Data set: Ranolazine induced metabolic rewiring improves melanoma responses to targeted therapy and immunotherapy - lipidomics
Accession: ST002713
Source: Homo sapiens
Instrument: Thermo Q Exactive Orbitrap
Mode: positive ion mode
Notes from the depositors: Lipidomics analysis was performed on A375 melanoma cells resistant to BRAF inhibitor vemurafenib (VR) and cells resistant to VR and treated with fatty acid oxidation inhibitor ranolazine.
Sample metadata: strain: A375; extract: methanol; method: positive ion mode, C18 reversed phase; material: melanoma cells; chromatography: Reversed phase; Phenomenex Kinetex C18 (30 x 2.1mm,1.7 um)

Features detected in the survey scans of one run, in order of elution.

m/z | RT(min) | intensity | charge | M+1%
466.2758 | 2.27 | 1.6e5 | - | -
729.4684 | 2.27 | 1.3e5 | - | -
329.1575 | 2.27 | 1.3e5 | - | -
215.1282 | 2.27 | 9.1e4 | - | -
449.2863 | 2.27 | 8.9e4 | - | -
553.3335 | 2.27 | 7.4e4 | - | -
320.2073 | 2.27 | 6.3e4 | - | -
295.1530 | 2.27 | 5.2e4 | - | -
132.1434 | 2.27 | 5.0e4 | - | -
517.3493 | 2.27 | 4.8e4 | - | -
397.2222 | 2.27 | 4.6e4 | - | -
371.2061 | 2.27 | 4.0e4 | - | -
884.5426 | 2.29 | 3.7e5 | - | -
190.0500 | 2.29 | 3.5e5 | - | -
473.3251 | 2.29 | 2.0e5 | - | -
889.4975 | 2.29 | 1.5e5 | - | -
447.2704 | 2.29 | 1.5e5 | - | -
581.5257 | 2.29 | 1.3e5 | - | -
984.5572 | 2.29 | 1.2e5 | - | -
489.2814 | 2.29 | 1.2e5 | - | -
473.2863 | 2.29 | 1.1e5 | - | -
445.2550 | 2.29 | 1.0e5 | - | -
507.2919 | 2.29 | 1.0e5 | - | -
341.1960 | 2.29 | 8.7e4 | - | -
181.0861 | 2.29 | 7.7e4 | - | -
163.0756 | 2.29 | 7.5e4 | - | -
559.3606 | 2.29 | 7.3e4 | - | -
269.1383 | 2.29 | 7.3e4 | - | -
511.3230 | 2.29 | 7.2e4 | - | -
461.2502 | 2.29 | 7.1e4 | - | -
213.1123 | 2.29 | 7.1e4 | - | -
374.2174 | 2.29 | 7.1e4 | - | -
567.3488 | 2.29 | 7.1e4 | - | -
309.2064 | 2.29 | 6.9e4 | - | -
521.4560 | 2.29 | 6.4e4 | - | -
243.1229 | 2.29 | 6.0e4 | - | -
385.2220 | 2.29 | 5.9e4 | - | -
563.3188 | 2.29 | 5.9e4 | - | -
425.2156 | 2.29 | 5.8e4 | - | -
402.2488 | 2.29 | 5.6e4 | - | -
405.2231 | 2.29 | 5.6e4 | - | -
323.1467 | 2.29 | 5.6e4 | - | -
213.1598 | 2.29 | 5.3e4 | - | -
261.1486 | 2.31 | 3.8e5 | - | -
354.2851 | 2.31 | 2.1e5 | - | -
251.1279 | 2.31 | 1.8e5 | - | -
477.2813 | 2.31 | 1.3e5 | - | -
495.2917 | 2.31 | 1.2e5 | - | -
497.3074 | 2.31 | 1.1e5 | - | -
547.3238 | 2.31 | 1.0e5 | - | -
337.2737 | 2.31 | 8.7e4 | - | -
283.1540 | 2.31 | 8.3e4 | - | -
285.1698 | 2.31 | 7.1e4 | - | -
361.2741 | 2.31 | 7.0e4 | - | -
519.2936 | 2.31 | 6.9e4 | - | -
403.2800 | 2.31 | 6.4e4 | - | -
357.1900 | 2.31 | 6.2e4 | - | -
325.1630 | 2.31 | 6.1e4 | - | -
239.1490 | 2.31 | 6.0e4 | - | -
367.2109 | 2.31 | 6.0e4 | - | -
313.1640 | 2.31 | 5.5e4 | - | -
159.1170 | 2.31 | 5.5e4 | - | -
161.0962 | 2.31 | 5.2e4 | - | -
487.2664 | 2.31 | 5.0e4 | - | -
155.0704 | 2.31 | 5.0e4 | - | -
271.1905 | 2.31 | 4.8e4 | - | -
278.1601 | 2.31 | 4.3e4 | - | -
259.1906 | 2.33 | 3.6e5 | - | -
388.3423 | 2.33 | 3.0e5 | - | -
1175.7029 | 2.33 | 2.2e5 | - | -
429.3693 | 2.33 | 2.2e5 | - | -
394.3028 | 2.33 | 1.5e5 | - | -
458.4205 | 2.33 | 1.4e5 | - | -
537.3391 | 2.33 | 9.5e4 | - | -
520.5093 | 2.33 | 9.5e4 | - | -
147.0653 | 2.33 | 9.3e4 | - | -
295.1906 | 2.33 | 8.2e4 | - | -
255.1593 | 2.33 | 8.1e4 | - | -
241.1800 | 2.33 | 7.9e4 | - | -
507.3289 | 2.33 | 5.2e4 | - | -
525.3024 | 2.33 | 5.1e4 | - | -
135.0839 | 2.33 | 4.5e4 | - | -
173.1174 | 2.33 | 4.2e4 | - | -
368.4256 | 2.35 | 2.3e5 | - | -
387.2903 | 2.35 | 1.1e5 | - | -
421.3287 | 2.35 | 9.2e4 | - | -
529.3139 | 2.35 | 5.4e4 | - | -
611.3753 | 2.35 | 4.2e4 | - | -
702.2136 | 2.38 | 2.8e5 | - | -
673.5275 | 2.38 | 2.5e5 | 1 | 46
385.2949 | 2.38 | 2.2e5 | - | -
728.5102 | 2.38 | 1.4e5 | - | -
399.3474 | 2.38 | 1.2e5 | - | -
505.3126 | 2.38 | 1.0e5 | - | -
699.4571 | 2.38 | 1.0e5 | - | -
547.4730 | 2.38 | 8.4e4 | - | -
489.3174 | 2.38 | 8.2e4 | - | -
551.3547 | 2.38 | 7.8e4 | - | -
561.4884 | 2.38 | 7.0e4 | - | -
445.2911 | 2.38 | 6.9e4 | - | -
